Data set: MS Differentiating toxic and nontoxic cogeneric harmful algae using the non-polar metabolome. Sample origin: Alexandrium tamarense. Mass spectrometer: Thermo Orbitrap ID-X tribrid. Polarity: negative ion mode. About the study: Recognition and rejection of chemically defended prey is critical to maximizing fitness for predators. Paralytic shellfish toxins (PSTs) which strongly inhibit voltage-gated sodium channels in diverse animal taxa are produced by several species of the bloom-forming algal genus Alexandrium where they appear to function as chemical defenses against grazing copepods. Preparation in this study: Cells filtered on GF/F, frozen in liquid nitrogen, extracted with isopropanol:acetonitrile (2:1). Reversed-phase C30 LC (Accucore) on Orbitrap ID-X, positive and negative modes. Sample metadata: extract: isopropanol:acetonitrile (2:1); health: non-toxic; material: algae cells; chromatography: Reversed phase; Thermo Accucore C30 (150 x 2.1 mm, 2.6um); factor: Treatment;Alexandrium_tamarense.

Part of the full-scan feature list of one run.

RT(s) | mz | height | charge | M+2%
134 | 197.808 | 2.2e7 | - | -
134 | 195.811 | 1.7e7 | - | -
134 | 862.938 | 3.1e6 | 1 | -
134 | 816.512 | 2.2e6 | 1 | 13
135 | 699.195 | 1.2e6 | 1 | 10
135 | 818.543 | 9.8e5 | 1 | 20
135 | 377.142 | 9.7e5 | - | -
135 | 493.358 | 7.4e5 | 1 | -
135 | 926.600 | 5.9e5 | 1 | 16
135 | 843.454 | 3.6e6 | 1 | 10
135 | 882.574 | 1.3e6 | 1 | 14
135 | 703.145 | 9.7e5 | 1 | 39
135 | 825.443 | 8.4e5 | 1 | -
136 | 720.490 | 1.0e6 | 1 | -
136 | 914.564 | 4.9e6 | 1 | 17
137 | 784.522 | 1.5e6 | 1 | 10
138 | 845.470 | 4.0e6 | 1 | 13
138 | 829.475 | 3.0e6 | 1 | 15
138 | 827.459 | 2.8e6 | 1 | -
139 | 1035.554 | 9.6e5 | 1 | -
139 | 835.441 | 6.3e5 | 1 | 37
139 | 863.483 | 8.6e6 | 1 | 12
139 | 327.233 | 8.0e6 | 1 | 2
139 | 562.395 | 5.5e6 | 1 | 4
139 | 427.158 | 4.0e6 | 1 | -
139 | 425.306 | 1.9e6 | 1 | -
139 | 912.935 | 1.8e6 | - | -
139 | 327.127 | 1.2e6 | 1 | -
139 | 655.473 | 1.1e6 | 1 | -
139 | 447.297 | 1.0e6 | 1 | -
139 | 875.520 | 1.0e6 | 1 | 12
139 | 807.451 | 8.1e5 | 1 | -
140 | 962.932 | 1.4e6 | 1 | -
140 | 352.285 | 1.1e6 | 1 | -
140 | 1019.559 | 7.4e5 | 1 | 25
141 | 954.632 | 1.3e6 | 1 | 19
141 | 1037.566 | 1.2e6 | 1 | -
141 | 894.541 | 7.9e5 | 1 | 18
142 | 913.561 | 2.5e6 | - | -
143 | 367.264 | 1.6e7 | 1 | 4
143 | 923.589 | 5.1e6 | 1 | 16
143 | 871.485 | 6.8e5 | 1 | -
143 | 729.365 | 2.2e7 | 1 | 35
143 | 732.366 | 2.8e6 | 1 | 5
143 | 921.525 | 6.2e5 | 1 | -
144 | 939.536 | 1.5e6 | 1 | 17
144 | 807.451 | 7.4e5 | - | -
144 | 667.533 | 7.8e7 | 1 | 9
144 | 693.389 | 2.3e7 | 1 | 7
144 | 666.536 | 1.8e7 | - | -
144 | 942.595 | 9.7e6 | 1 | 17
144 | 429.195 | 4.2e6 | 1 | 3
144 | 953.509 | 2.9e6 | 1 | 16
144 | 842.491 | 1.7e6 | 1 | -
144 | 375.275 | 1.7e6 | 1 | -
144 | 847.488 | 1.7e6 | 1 | 12
144 | 365.246 | 1.7e6 | 1 | 33
144 | 724.459 | 1.3e6 | 1 | 9
144 | 313.239 | 1.2e6 | 1 | -
144 | 853.477 | 1.2e6 | 1 | -
144 | 457.318 | 9.6e5 | 1 | -
144 | 891.515 | 9.2e5 | 1 | 16
144 | 757.420 | 9.1e5 | 1 | -
144 | 856.579 | 6.0e5 | 1 | -
144 | 881.449 | 5.6e5 | 1 | 32
144 | 826.445 | 5.2e5 | - | -
144 | 876.584 | 5.1e5 | 1 | -
145 | 1012.928 | 1.3e6 | 1 | -
145 | 873.501 | 9.1e5 | 1 | 16
145 | 855.490 | 6.7e5 | 1 | -
146 | 844.543 | 7.2e6 | 1 | 14
146 | 158.975 | 4.9e6 | 1 | 3
146 | 379.158 | 1.6e6 | 1 | -
146 | 857.506 | 5.7e5 | 1 | 18
146 | 159.975 | 5.2e5 | - | -
146 | 913.561 | 1.5e6 | 1 | 19
146 | 693.548 | 1.5e6 | 1 | 13
146 | 959.566 | 1.1e6 | 1 | 33
146 | 810.501 | 8.6e5 | 1 | 74
146 | 834.514 | 5.8e5 | 1 | -
147 | 949.537 | 3.9e6 | 1 | 54
147 | 811.488 | 1.9e6 | 1 | 8
147 | 962.932 | 1.3e6 | - | -
147 | 746.470 | 6.6e5 | 1 | -
148 | 1073.544 | 5.7e5 | 1 | 32
149 | 948.585 | 7.3e5 | 1 | 28
149 | 877.499 | 6.7e5 | 1 | -
149 | 932.590 | 7.7e5 | 1 | 21
149 | 701.402 | 6.0e5 | 1 | -
150 | 808.477 | 6.7e5 | 1 | 29
151 | 765.435 | 3.7e6 | 1 | 10
151 | 1062.926 | 7.8e5 | 1 | -
152 | 517.310 | 7.2e5 | 1 | 40
152 | 527.339 | 6.3e5 | 1 | -
152 | 915.576 | 2.1e6 | 1 | 23
152 | 808.501 | 8.6e5 | 1 | -
152 | 772.501 | 7.6e5 | 1 | 14
152 | 951.553 | 5.7e5 | 1 | 69
152 | 1075.559 | 5.2e5 | 1 | 31
153 | 839.564 | 5.9e5 | 1 | -
